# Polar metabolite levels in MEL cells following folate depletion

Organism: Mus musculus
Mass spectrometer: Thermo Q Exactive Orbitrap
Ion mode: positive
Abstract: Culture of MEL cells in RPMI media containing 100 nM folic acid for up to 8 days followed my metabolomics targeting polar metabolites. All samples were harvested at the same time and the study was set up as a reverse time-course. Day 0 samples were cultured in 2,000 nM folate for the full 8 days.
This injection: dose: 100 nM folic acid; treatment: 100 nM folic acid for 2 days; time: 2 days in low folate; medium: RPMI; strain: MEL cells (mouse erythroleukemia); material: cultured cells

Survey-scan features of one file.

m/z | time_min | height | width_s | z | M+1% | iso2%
131.118 | 2.68 | 9.3e4 | 17 | - | - | -
822.633 | 2.68 | 7.2e4 | 7 | - | - | -
162.058 | 2.71 | 4.6e5 | 25 | - | - | -
206.138 | 2.71 | 2.9e5 | 17 | - | - | -
110.024 | 2.71 | 2.5e5 | 15 | - | - | -
173.078 | 2.71 | 1.5e5 | 13 | - | - | -
312.326 | 2.71 | 1.4e5 | 47 | - | - | -
185.184 | 2.71 | 1.2e5 | 9 | - | - | -
356.066 | 2.71 | 1.0e5 | 4 | - | - | -
184.110 | 2.71 | 8.8e4 | 10 | - | - | -
184.073 | 2.71 | 7.9e4 | 13 | - | - | -
85.076 | 2.73 | 4.0e5 | 10 | - | - | -
74.060 | 2.73 | 2.6e5 | 10 | - | - | -
100.076 | 2.73 | 2.5e5 | 38 | - | - | -
576.410 | 2.73 | 1.2e5 | 206 | - | - | -
112.076 | 2.73 | 1.1e5 | 12 | - | - | -
776.641 | 2.73 | 1.1e5 | 23 | - | - | -
156.102 | 2.73 | 1.1e5 | 19 | - | - | -
284.331 | 2.73 | 9.7e4 | 47 | - | - | -
753.559 | 2.73 | 9.4e4 | 6 | - | - | -
211.180 | 2.73 | 8.2e4 | 7 | - | - | -
140.082 | 2.73 | 7.6e4 | 6 | - | - | -
334.310 | 2.73 | 7.4e4 | 9 | - | - | -
314.147 | 2.73 | 6.7e4 | 7 | - | - | -
292.284 | 2.73 | 6.6e4 | 7 | - | - | -
304.299 | 2.76 | 6.0e5 | 48 | - | - | -
336.165 | 2.76 | 2.1e5 | 16 | - | - | -
170.096 | 2.76 | 2.0e5 | 49 | - | - | -
96.081 | 2.76 | 1.8e5 | 70 | - | - | -
309.086 | 2.76 | 1.4e5 | 34 | - | - | -
145.097 | 2.76 | 1.2e5 | 19 | - | - | -
214.253 | 2.76 | 1.1e5 | 22 | - | - | -
208.064 | 2.76 | 1.1e5 | 22 | - | - | -
743.540 | 2.76 | 9.1e4 | 7 | - | - | -
258.170 | 2.76 | 8.9e4 | 17 | - | - | -
445.311 | 2.76 | 8.4e4 | 9 | - | - | -
821.622 | 2.76 | 8.1e4 | 7 | - | - | -
296.098 | 2.78 | 5.0e5 | 19 | - | - | -
131.081 | 2.78 | 4.8e5 | 15 | - | - | -
228.047 | 2.78 | 3.8e5 | 20 | - | - | -
136.062 | 2.78 | 2.0e5 | 26 | - | - | -
116.053 | 2.78 | 1.8e5 | 257 | - | - | -
176.139 | 2.78 | 1.6e5 | 12 | - | - | -
245.222 | 2.78 | 1.3e5 | 121 | - | - | -
702.505 | 2.78 | 1.3e5 | 6 | - | - | -
751.544 | 2.78 | 9.2e4 | 13 | - | - | -
223.117 | 2.78 | 8.5e4 | 10 | - | - | -
400.305 | 2.78 | 8.2e4 | 17 | - | - | -
313.089 | 2.78 | 7.6e4 | 16 | - | - | -
308.133 | 2.80 | 2.9e5 | 15 | - | - | -
305.303 | 2.80 | 1.5e5 | 45 | - | - | -
767.575 | 2.80 | 1.1e5 | 17 | - | - | -
722.509 | 2.80 | 9.7e4 | 6 | - | - | -
284.294 | 2.80 | 8.8e4 | 22 | - | - | -
102.055 | 2.80 | 7.4e4 | 7 | - | - | -
300.216 | 2.80 | 7.3e4 | 9 | - | - | -
83.067 | 2.80 | 7.0e4 | 10 | - | - | -
70.065 | 2.83 | 2.0e5 | 25 | - | - | -
273.096 | 2.83 | 1.3e5 | 11 | - | - | -
355.097 | 2.83 | 1.2e5 | 16 | - | - | -
793.591 | 2.83 | 1.2e5 | 16 | - | - | -
904.588 | 2.83 | 9.1e4 | 6 | - | - | -
253.191 | 2.83 | 7.7e4 | 6 | - | - | -
223.092 | 2.85 | 1.8e5 | 20 | - | - | -
235.117 | 2.88 | 3.1e5 | 42 | - | - | -
286.212 | 2.88 | 1.0e5 | 31 | - | - | -
257.099 | 2.88 | 8.8e4 | 10 | - | - | -
244.263 | 2.90 | 2.5e5 | 35 | - | - | -
269.134 | 2.90 | 8.6e4 | 10 | - | - | -
156.138 | 2.90 | 7.2e4 | 7 | - | - | -
348.326 | 2.91 | 1.2e5 | 29 | 1 | 12 | -
217.107 | 2.93 | 5.4e5 | 39 | - | - | -
125.082 | 2.93 | 1.4e5 | 13 | - | - | -
155.081 | 2.93 | 1.1e5 | 15 | - | - | -
173.081 | 2.93 | 8.4e4 | 9 | - | - | -
295.165 | 2.93 | 6.9e4 | 15 | - | - | -
154.097 | 2.95 | 1.5e5 | 17 | - | - | -
157.097 | 2.95 | 1.2e5 | 23 | - | - | -
207.124 | 2.95 | 1.1e5 | 7 | - | - | -
152.071 | 2.95 | 9.8e4 | 29 | - | - | -
187.108 | 2.95 | 9.6e4 | 13 | - | - | -
275.232 | 2.95 | 7.8e4 | 19 | - | - | -
496.420 | 2.95 | 7.2e4 | 4 | - | - | -
201.123 | 2.97 | 8.8e4 | 7 | - | - | -
305.243 | 2.97 | 8.3e4 | 23 | - | - | -
702.505 | 2.97 | 7.4e4 | 7 | - | - | -
203.183 | 3.00 | 3.5e5 | 23 | - | - | -
123.050 | 3.00 | 2.6e5 | 10 | - | - | -
83.060 | 3.00 | 2.3e5 | 19 | - | - | -
217.154 | 3.00 | 1.1e5 | 26 | - | - | -
314.180 | 3.00 | 1.2e5 | 32 | - | - | -
176.038 | 3.02 | 3.7e5 | 38 | - | - | -
189.049 | 3.02 | 2.2e5 | 19 | - | - | -
286.310 | 3.02 | 2.1e5 | 33 | - | - | -
142.123 | 3.02 | 1.6e5 | 36 | - | - | -
760.617 | 3.02 | 1.4e5 | 12 | - | - | -
748.576 | 3.02 | 1.2e5 | 16 | - | - | -
100.076 | 3.02 | 1.2e5 | 6 | - | - | -
79.042 | 3.02 | 1.0e5 | 6 | - | - | -
538.519 | 3.02 | 9.7e4 | 4 | - | - | -
